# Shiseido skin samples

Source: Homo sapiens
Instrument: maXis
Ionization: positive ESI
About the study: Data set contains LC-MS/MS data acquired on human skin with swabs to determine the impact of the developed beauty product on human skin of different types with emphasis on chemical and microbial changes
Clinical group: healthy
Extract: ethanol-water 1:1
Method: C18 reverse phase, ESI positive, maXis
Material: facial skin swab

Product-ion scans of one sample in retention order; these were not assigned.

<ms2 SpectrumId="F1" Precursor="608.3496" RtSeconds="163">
<mz_array>605.2219 606.2255 391.1980 608.3584 559.2892 435.2165 241.1057 239.1512 392.2175 303.1399</mz_array>
<intensity_array>1000 634 201 99 84 67 62 61 60 55</intensity_array>
</ms2>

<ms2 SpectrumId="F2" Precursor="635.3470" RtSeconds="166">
<mz_array>391.1953 347.1693 303.1447 435.2226 603.3239 241.1073 348.1743 392.1972 153.0557 359.1661</mz_array>
<intensity_array>1000 970 834 453 433 293 276 265 263 211</intensity_array>
</ms2>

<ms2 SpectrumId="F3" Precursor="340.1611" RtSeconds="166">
<mz_array>340.1580 195.1235 153.0546 133.0872 151.0972 239.1475 89.0577 107.0706 338.1512 303.1429</mz_array>
<intensity_array>1000 903 678 668 650 564 533 421 332 328</intensity_array>
</ms2>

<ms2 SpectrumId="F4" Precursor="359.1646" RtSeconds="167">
<mz_array>359.1638 277.0980 337.1528 261.1275 251.0796 160.0549 305.1626 233.0710 189.0413 182.0675</mz_array>
<intensity_array>1000 57 54 48 45 40 34 33 32 30</intensity_array>
</ms2>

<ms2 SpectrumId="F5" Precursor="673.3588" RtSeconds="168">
<mz_array>673.3618 671.3469 398.9264 523.0841 449.8058 670.3237 101.0596 421.1980 205.0358 629.1087</mz_array>
<intensity_array>1000 117 57 45 45 41 40 39 36 35</intensity_array>
</ms2>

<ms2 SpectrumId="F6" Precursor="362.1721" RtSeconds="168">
<mz_array>362.1750 360.1641 359.6664 153.0576 243.1161 216.1001 359.1603 242.1102 239.1461 303.1474</mz_array>
<intensity_array>1000 105 60 57 53 37 36 35 32 29</intensity_array>
</ms2>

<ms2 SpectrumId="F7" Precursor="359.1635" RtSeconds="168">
<mz_array>359.1636 343.1505 277.0960 251.0795 173.0789 217.1085 303.1383 153.0572 193.0609 160.0565</mz_array>
<intensity_array>1000 106 71 65 62 59 56 50 48 44</intensity_array>
</ms2>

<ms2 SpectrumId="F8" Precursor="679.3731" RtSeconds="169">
<mz_array>303.1444 241.1076 347.1683 479.2485 153.0551 391.2013 435.2232 259.1188 285.1357 647.3533</mz_array>
<intensity_array>1000 939 916 866 806 791 742 719 616 492</intensity_array>
</ms2>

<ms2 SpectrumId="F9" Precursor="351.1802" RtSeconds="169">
<mz_array>261.1311 217.1071 173.0788 241.1063 349.1855 153.0564 89.0616 218.1071 259.1190 133.0885</mz_array>
<intensity_array>1000 854 666 326 287 278 276 253 242 204</intensity_array>
</ms2>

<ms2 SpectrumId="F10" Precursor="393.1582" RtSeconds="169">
<mz_array>370.1541 370.6551 193.0721 295.1073 369.1774 207.0513 374.9085 142.0286 338.8709 181.0558</mz_array>
<intensity_array>1000 631 140 129 126 122 112 102 99 96</intensity_array>
</ms2>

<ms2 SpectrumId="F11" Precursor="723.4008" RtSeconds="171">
<mz_array>391.1973 435.2244 479.2459 347.1709 523.2738 241.1075 153.0533 285.1328 392.2045 691.3728</mz_array>
<intensity_array>1000 949 836 803 496 478 389 381 378 362</intensity_array>
</ms2>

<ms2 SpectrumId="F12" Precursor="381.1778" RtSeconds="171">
<mz_array>381.1768 173.0760 189.0442 251.0801 261.1360 217.1057 277.0964 233.0714 207.0545 305.1614</mz_array>
<intensity_array>1000 79 75 66 53 51 50 49 41 39</intensity_array>
</ms2>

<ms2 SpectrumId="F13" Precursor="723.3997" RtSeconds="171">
<mz_array>435.2214 479.2498 523.2763 391.1971 347.1713 241.1074 691.3713 329.1590 109.0276 524.2748</mz_array>
<intensity_array>1000 962 582 500 439 341 281 269 219 217</intensity_array>
</ms2>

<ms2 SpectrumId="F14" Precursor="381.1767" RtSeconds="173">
<mz_array>381.1775 217.1047 261.1316 233.0699 365.1623 207.0571 251.0863 182.0714 173.0766 89.0597</mz_array>
<intensity_array>1000 99 87 67 59 59 59 59 54 53</intensity_array>
</ms2>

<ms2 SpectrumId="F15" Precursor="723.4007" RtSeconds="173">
<mz_array>347.1706 391.1948 435.2208 303.1447 691.3777 479.2467 259.1170 348.1729 523.2742 692.3728</mz_array>
<intensity_array>1000 757 620 464 295 270 224 206 183 158</intensity_array>
</ms2>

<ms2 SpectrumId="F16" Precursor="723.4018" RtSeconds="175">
<mz_array>479.2481 435.2209 391.1963 347.1719 523.2749 153.0547 241.1064 303.1431 691.3723 392.2034</mz_array>
<intensity_array>1000 945 646 544 432 423 295 295 254 233</intensity_array>
</ms2>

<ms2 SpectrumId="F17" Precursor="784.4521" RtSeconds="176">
<mz_array>784.4546 523.2743 435.2231 735.3940 479.2512 391.1952 133.0861 241.1060 480.2534 567.2966</mz_array>
<intensity_array>1000 389 323 285 284 252 244 206 173 171</intensity_array>
</ms2>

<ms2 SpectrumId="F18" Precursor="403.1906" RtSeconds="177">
<mz_array>403.1913 261.1314 305.1595 217.1055 391.1959 173.0787 233.0681 241.1052 133.0886 153.0554</mz_array>
<intensity_array>1000 120 98 93 82 69 63 61 59 53</intensity_array>
</ms2>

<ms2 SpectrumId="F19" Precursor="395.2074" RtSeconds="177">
<mz_array>173.0771 261.1304 217.1044 129.0519 349.1801 305.1591 303.1408 239.1537 109.0281 133.0849</mz_array>
<intensity_array>1000 713 698 690 667 594 458 427 410 357</intensity_array>
</ms2>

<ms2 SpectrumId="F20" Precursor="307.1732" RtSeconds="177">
<mz_array>266.0733 307.1691 89.0588 305.0949 187.0468 142.9986 169.0257 290.9228 181.0489 167.1842</mz_array>
<intensity_array>1000 1000 783 760 713 690 690 682 674 667</intensity_array>
</ms2>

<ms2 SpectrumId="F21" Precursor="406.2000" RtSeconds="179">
<mz_array>406.1989 133.0860 153.0551 239.1492 195.1209 173.0761 89.0573 403.6940 349.1799 391.2015</mz_array>
<intensity_array>1000 328 258 256 236 120 118 116 111 104</intensity_array>
</ms2>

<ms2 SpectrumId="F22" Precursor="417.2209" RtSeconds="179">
<mz_array>217.1042 261.1294 305.1561 349.1827 109.0272 173.0772 153.0592 151.0972 391.2003 133.0873</mz_array>
<intensity_array>1000 648 621 537 424 361 340 314 312 214</intensity_array>
</ms2>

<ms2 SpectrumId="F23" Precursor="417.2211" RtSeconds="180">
<mz_array>305.1583 261.1297 349.1815 217.1059 173.0812 393.2020 391.2002 195.1189 283.1721 241.1021</mz_array>
<intensity_array>1000 843 626 525 514 296 287 240 227 185</intensity_array>
</ms2>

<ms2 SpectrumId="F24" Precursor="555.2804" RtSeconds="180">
<mz_array>181.0496 555.2795 343.1043 553.2626 182.0498 133.0841 391.2053 435.2169 325.0938 358.1020</mz_array>
<intensity_array>1000 539 203 132 126 105 95 95 82 74</intensity_array>
</ms2>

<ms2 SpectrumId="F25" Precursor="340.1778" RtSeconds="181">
<mz_array>340.1770 338.1777 133.0849 89.0601 177.1081 219.0787 288.1509 181.0529 297.1028 107.0731</mz_array>
<intensity_array>1000 59 51 38 19 18 13 12 12 12</intensity_array>
</ms2>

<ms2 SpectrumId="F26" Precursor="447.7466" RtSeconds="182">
<mz_array>217.1045 261.1286 173.0790 393.2069 305.1562 349.1837 391.2012 285.1315 109.0265 89.0615</mz_array>
<intensity_array>1000 774 697 641 627 615 339 326 277 254</intensity_array>
</ms2>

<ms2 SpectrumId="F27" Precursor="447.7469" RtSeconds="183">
<mz_array>217.1042 261.1308 305.1614 393.2111 173.0741 349.1870 283.1792 133.0866 218.1087 109.0301</mz_array>
<intensity_array>1000 566 363 341 331 263 252 235 228 220</intensity_array>
</ms2>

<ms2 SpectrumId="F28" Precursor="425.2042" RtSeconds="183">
<mz_array>425.2031 261.1320 409.1914 349.1844 193.0858 217.1015 305.1602 167.0747 391.1999 173.0789</mz_array>
<intensity_array>1000 296 238 230 214 182 177 163 163 156</intensity_array>
</ms2>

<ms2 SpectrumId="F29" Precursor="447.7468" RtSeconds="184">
<mz_array>217.1045 305.1577 261.1296 239.1505 173.0778 349.1844 241.1096 423.2167 177.1102 133.0854</mz_array>
<intensity_array>1000 749 625 552 533 473 443 437 412 391</intensity_array>
</ms2>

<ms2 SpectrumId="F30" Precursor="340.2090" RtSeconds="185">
<mz_array>133.0853 89.0595 177.1120 283.1711 221.1391 265.1618 239.1474 131.0692 338.1127 327.2033</mz_array>
<intensity_array>1000 681 394 114 103 95 85 69 64 44</intensity_array>
</ms2>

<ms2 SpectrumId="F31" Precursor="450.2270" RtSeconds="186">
<mz_array>450.2249 217.1069 239.1490 447.2177 447.7116 393.2111 133.0848 261.1344 423.2161 305.1585</mz_array>
<intensity_array>1000 153 148 127 118 91 89 81 78 78</intensity_array>
</ms2>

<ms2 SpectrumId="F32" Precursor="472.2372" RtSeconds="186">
<mz_array>472.2397 305.1556 349.1894 261.1322 469.2305 469.7321 133.0872 470.2408 438.2253 329.1617</mz_array>
<intensity_array>1000 154 150 125 121 72 68 65 50 47</intensity_array>
</ms2>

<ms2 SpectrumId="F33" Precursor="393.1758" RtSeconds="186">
<mz_array>370.1751 370.6729 189.0432 233.0718 371.1894 326.1439 207.0585 218.0967 360.6910 200.1206</mz_array>
<intensity_array>1000 416 171 160 156 146 118 116 109 91</intensity_array>
</ms2>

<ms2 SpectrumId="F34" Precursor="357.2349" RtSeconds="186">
<mz_array>337.1712 340.2115 133.0855 89.0594 177.1136 159.0647 189.0451 196.0828 277.0872 254.1369</mz_array>
<intensity_array>1000 597 589 587 426 375 368 360 358 335</intensity_array>
</ms2>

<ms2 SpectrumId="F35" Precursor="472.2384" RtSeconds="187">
<mz_array>472.2405 469.7327 469.2281 261.1319 195.1213 349.1862 327.2052 435.2128 177.1109 241.1128</mz_array>
<intensity_array>1000 225 167 131 108 106 81 74 73 72</intensity_array>
</ms2>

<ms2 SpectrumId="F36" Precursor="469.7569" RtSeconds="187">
<mz_array>349.1842 305.1587 261.1331 239.1500 217.1058 133.0873 445.2340 177.1100 393.2077 446.2363</mz_array>
<intensity_array>1000 499 494 463 459 435 397 373 356 307</intensity_array>
</ms2>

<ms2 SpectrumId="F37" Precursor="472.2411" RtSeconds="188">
<mz_array>472.2405 305.1524 133.0859 239.1472 469.2233 393.2196 469.7317 283.1780 217.1071 273.0970</mz_array>
<intensity_array>1000 286 229 219 209 185 178 170 146 144</intensity_array>
</ms2>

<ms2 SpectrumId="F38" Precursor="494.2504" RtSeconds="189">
<mz_array>494.2496 492.2411 491.7407 491.2482 437.2353 349.1778 207.0523 305.1591 468.2631 284.1160</mz_array>
<intensity_array>1000 367 322 245 171 156 155 144 135 107</intensity_array>
</ms2>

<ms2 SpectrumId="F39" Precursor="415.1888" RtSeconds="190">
<mz_array>392.1890 392.6851 277.0943 381.1976 233.0667 393.1956 234.0725 133.0831 279.8937 159.0302</mz_array>
<intensity_array>1000 594 327 268 180 121 106 102 92 91</intensity_array>
</ms2>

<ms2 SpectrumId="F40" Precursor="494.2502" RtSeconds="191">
<mz_array>494.2534 305.1579 491.2467 89.0604 261.1303 491.7456 217.1052 133.0850 479.2442 492.2485</mz_array>
<intensity_array>1000 196 189 179 176 157 152 145 108 96</intensity_array>
</ms2>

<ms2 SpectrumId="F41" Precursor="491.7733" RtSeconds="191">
<mz_array>233.0719 475.2281 153.0558 195.1219 261.1284 274.1344 414.1931 347.1698 406.0811 129.0203</mz_array>
<intensity_array>1000 991 774 631 561 504 504 500 500 487</intensity_array>
</ms2>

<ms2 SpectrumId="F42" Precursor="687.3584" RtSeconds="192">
<mz_array>687.3600 685.3391 195.1245 643.3159 410.8991 669.3542 239.1528 451.2072 581.3723 181.0561</mz_array>
<intensity_array>1000 482 185 174 161 148 139 133 133 132</intensity_array>
</ms2>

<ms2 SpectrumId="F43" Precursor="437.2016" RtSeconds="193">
<mz_array>414.1987 414.7014 403.2146 233.0710 277.0945 251.0811 207.0535 404.2129 370.1722 392.1851</mz_array>
<intensity_array>1000 646 384 230 225 216 193 113 98 95</intensity_array>
</ms2>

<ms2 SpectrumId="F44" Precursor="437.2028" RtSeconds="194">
<mz_array>414.2021 177.1121 416.1729 435.2495 419.2631 235.0989 403.7066 405.2044 392.1795 372.9429</mz_array>
<intensity_array>1000 510 425 341 307 290 279 279 273 271</intensity_array>
</ms2>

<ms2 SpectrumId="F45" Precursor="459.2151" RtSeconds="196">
<mz_array>436.2107 436.7155 425.2244 425.7217 277.0938 251.0802 233.0688 437.2158 207.0533 414.1998</mz_array>
<intensity_array>1000 461 419 386 267 225 205 181 135 109</intensity_array>
</ms2>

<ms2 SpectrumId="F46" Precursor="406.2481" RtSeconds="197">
<mz_array>133.0866 89.0600 177.1106 199.1265 221.1377 155.1006 134.0921 265.1617 117.0910 353.2199</mz_array>
<intensity_array>1000 569 312 82 77 66 44 42 41 40</intensity_array>
</ms2>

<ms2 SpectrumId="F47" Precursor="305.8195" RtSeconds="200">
<mz_array>218.1575 189.8091 233.1336 228.1400 240.1689 107.0991 152.0926 271.2069 231.0037 241.0338</mz_array>
<intensity_array>1000 803 755 745 644 628 553 505 489 484</intensity_array>
</ms2>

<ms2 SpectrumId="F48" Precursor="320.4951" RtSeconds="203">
<mz_array>262.1234 277.1012 233.0701 102.0668 293.1559 313.1689 111.1068 284.1349 240.1152 272.1314</mz_array>
<intensity_array>1000 574 450 345 335 329 320 320 317 307</intensity_array>
</ms2>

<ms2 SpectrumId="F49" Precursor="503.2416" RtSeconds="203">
<mz_array>133.0835 481.2339 277.0957 480.2398 480.7365 262.1257 251.0813 458.2263 193.0643 133.1031</mz_array>
<intensity_array>1000 967 767 720 717 704 587 570 527 513</intensity_array>
</ms2>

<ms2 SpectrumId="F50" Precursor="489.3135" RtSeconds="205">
<mz_array>133.0861 177.1145 89.0608 483.2764 483.7766 232.1271 188.1026 481.7963 189.0468 239.1468</mz_array>
<intensity_array>1000 576 540 383 195 194 175 156 145 143</intensity_array>
</ms2>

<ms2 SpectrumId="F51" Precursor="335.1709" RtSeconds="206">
<mz_array>333.0638 89.0592 133.0877 335.1675 177.1119 89.0733 117.0636 189.0443 178.1152 87.0469</mz_array>
<intensity_array>1000 168 163 128 83 60 52 50 45 45</intensity_array>
</ms2>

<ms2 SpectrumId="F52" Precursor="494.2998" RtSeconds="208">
<mz_array>133.0855 177.1140 89.0597 265.1654 199.1258 134.0874 175.0971 221.1441 151.0967 155.0990</mz_array>
<intensity_array>1000 462 395 107 89 75 65 64 62 62</intensity_array>
</ms2>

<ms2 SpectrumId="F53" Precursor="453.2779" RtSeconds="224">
<mz_array>133.0870 177.1134 221.1378 89.0596 327.1983 144.0763 134.0878 87.0487 283.1736 188.1027</mz_array>
<intensity_array>1000 591 428 294 279 273 260 190 177 177</intensity_array>
</ms2>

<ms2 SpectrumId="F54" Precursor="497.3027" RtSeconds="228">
<mz_array>133.0872 177.1117 89.0591 221.1385 265.1626 327.2056 164.1041 166.0939 175.0982 239.1491</mz_array>
<intensity_array>1000 1000 785 300 178 165 144 139 137 98</intensity_array>
</ms2>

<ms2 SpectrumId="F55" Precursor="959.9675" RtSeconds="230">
<mz_array>959.9697 631.9635 958.0375 749.1940 398.1043 646.0064 137.0545 627.2045 637.2206 644.0231</mz_array>
<intensity_array>1000 312 293 279 264 264 257 245 233 229</intensity_array>
</ms2>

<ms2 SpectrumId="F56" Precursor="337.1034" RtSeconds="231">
<mz_array>337.1055 174.0740 203.1232 197.0927 125.0940 335.1243 212.9203 242.8963 265.1666 318.8998</mz_array>
<intensity_array>1000 163 146 141 138 131 130 128 116 116</intensity_array>
</ms2>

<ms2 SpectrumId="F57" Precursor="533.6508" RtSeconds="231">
<mz_array>133.0852 89.0594 177.1115 155.1006 168.1062 131.0700 221.1394 202.1058 89.0828 309.1714</mz_array>
<intensity_array>1000 661 580 190 186 179 164 123 116 114</intensity_array>
</ms2>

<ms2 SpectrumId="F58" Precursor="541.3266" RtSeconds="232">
<mz_array>177.1126 133.0860 89.0619 372.8690 393.2320 498.9413 188.1080 396.3708 134.0921 523.7858</mz_array>
<intensity_array>1000 663 539 361 361 353 347 300 284 281</intensity_array>
</ms2>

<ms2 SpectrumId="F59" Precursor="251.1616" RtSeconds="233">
<mz_array>251.1621 234.9483 224.9098 240.9329 186.9251 198.9278 234.9793 226.9347 216.9518 235.9599</mz_array>
<intensity_array>1000 299 114 106 101 100 89 88 79 77</intensity_array>
</ms2>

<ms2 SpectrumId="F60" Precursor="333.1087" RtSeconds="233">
<mz_array>333.1043 331.2182 212.1906 139.0264 277.1756 295.1949 249.2219 296.0751 314.2710 323.9073</mz_array>
<intensity_array>1000 327 205 203 187 177 166 156 150 148</intensity_array>
</ms2>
